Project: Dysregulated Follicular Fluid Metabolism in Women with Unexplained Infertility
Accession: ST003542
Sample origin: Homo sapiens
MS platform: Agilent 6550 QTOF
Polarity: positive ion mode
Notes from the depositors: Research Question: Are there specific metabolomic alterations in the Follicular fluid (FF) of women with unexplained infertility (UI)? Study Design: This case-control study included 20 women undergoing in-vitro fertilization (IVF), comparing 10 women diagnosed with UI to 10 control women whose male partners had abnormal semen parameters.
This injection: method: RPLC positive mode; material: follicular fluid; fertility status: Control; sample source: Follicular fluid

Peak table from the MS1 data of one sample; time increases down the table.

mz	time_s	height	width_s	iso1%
178.0688	11	1.2e3	46	-
221.0216	11	4.1e2	15	-
279.2268	14	4.4e2	20	-
221.1101	17	6.6e2	23	-
143.0796	17	4.1e2	9	-
159.0698	20	5.2e2	10	-
275.9770	20	5.0e2	46	-
116.9720	20	4.1e2	17	-
147.9461	20	4.1e2	6	-
195.0970	21	7.4e2	13	-
201.0013	21	5.4e2	14	-
160.0019	21	5.0e2	10	-
146.0894	21	4.5e2	22	-
259.0530	22	8.2e2	22	-
133.0987	22	4.9e2	45	-
216.0229	23	4.1e2	11	-
192.0120	24	7.2e2	7	-
164.0476	24	4.9e2	5	-
286.9314	24	4.2e2	6	-
206.0986	25	5.5e2	27	-
205.0427	25	4.5e2	17	-
136.9923	25	4.2e2	12	-
147.0491	26	1.1e3	20	-
267.0774	26	5.6e2	35	-
175.1139	26	4.7e2	29	-
188.0649	27	7.0e2	10	-
253.1024	27	5.9e2	24	-
153.0530	27	5.9e2	19	-
195.0034	27	4.9e2	31	-
100.5313	28	6.6e2	21	-
165.0610	28	6.5e2	27	-
189.0649	28	5.8e2	25	-
203.0471	28	4.5e2	11	-
223.0918	28	4.3e2	10	-
144.9983	31	7.9e2	9	-
287.0528	31	4.8e2	8	-
166.0835	31	4.5e2	29	-
223.1298	31	4.5e2	12	-
177.1245	31	4.2e2	7	-
106.0647	31	4.2e2	13	-
172.0107	32	1.2e3	11	-
137.1303	33	5.7e2	45	-
258.0412	34	7.8e2	13	-
171.0981	34	6.5e2	23	-
231.0500	34	5.5e2	19	-
147.9798	34	4.6e2	24	-
173.0108	35	8.9e2	17	-
195.1333	35	8.4e2	11	-
190.0468	35	4.6e2	10	-
197.0747	35	4.5e2	5	-
165.0171	35	4.3e2	25	-
219.0976	35	4.2e2	13	-
145.0999	35	4.1e2	24	-
100.0487	36	6.2e2	12	-
126.0542	36	5.9e2	32	-
279.2282	36	4.2e2	21	-
147.0520	37	1.6e3	28	-
128.0657	37	7.5e2	11	-
181.0808	37	5.3e2	23	-
150.0884	37	4.2e2	26	-
146.0731	39	7.9e2	10	-
117.0686	39	6.0e2	25	-
207.1339	39	4.3e2	10	-
189.0176	43	8.8e2	25	-
166.0478	43	5.0e2	17	-
197.0779	43	4.9e2	8	-
131.9958	43	4.6e2	12	-
141.0366	44	1.0e3	18	-
157.0501	44	7.6e2	13	-
127.0830	44	6.5e2	25	-
209.1135	45	5.1e2	28	-
246.0727	45	4.9e2	5	-
135.9669	45	4.2e2	10	-
215.0881	46	7.3e2	12	-
281.0899	46	5.1e2	16	-
199.0919	47	8.0e2	9	-
136.0376	47	5.4e2	11	-
352.9549	47	4.5e2	4	-
146.9925	48	7.7e2	7	-
116.9712	48	6.2e2	12	-
256.0439	48	4.9e2	23	-
255.1036	48	4.2e2	11	-
163.1111	48	4.1e2	17	-
212.0662	48	4.0e2	10	-
240.0244	49	4.9e2	11	-
235.1285	49	4.6e2	25	-
137.0349	50	9.1e2	12	-
227.0732	50	5.4e2	36	-
175.0878	50	5.4e2	11	-
221.1112	50	5.0e2	11	-
284.9288	50	4.2e2	13	-
258.0390	53	7.9e2	25	-
201.0699	53	6.8e2	14	-
201.0977	53	6.4e2	24	-
143.0680	53	6.1e2	20	-
229.0642	53	4.9e2	22	-
191.1023	53	4.7e2	36	-
281.2432	53	4.5e2	21	-
199.0428	53	4.5e2	6	-
240.0816	54	7.2e2	21	-
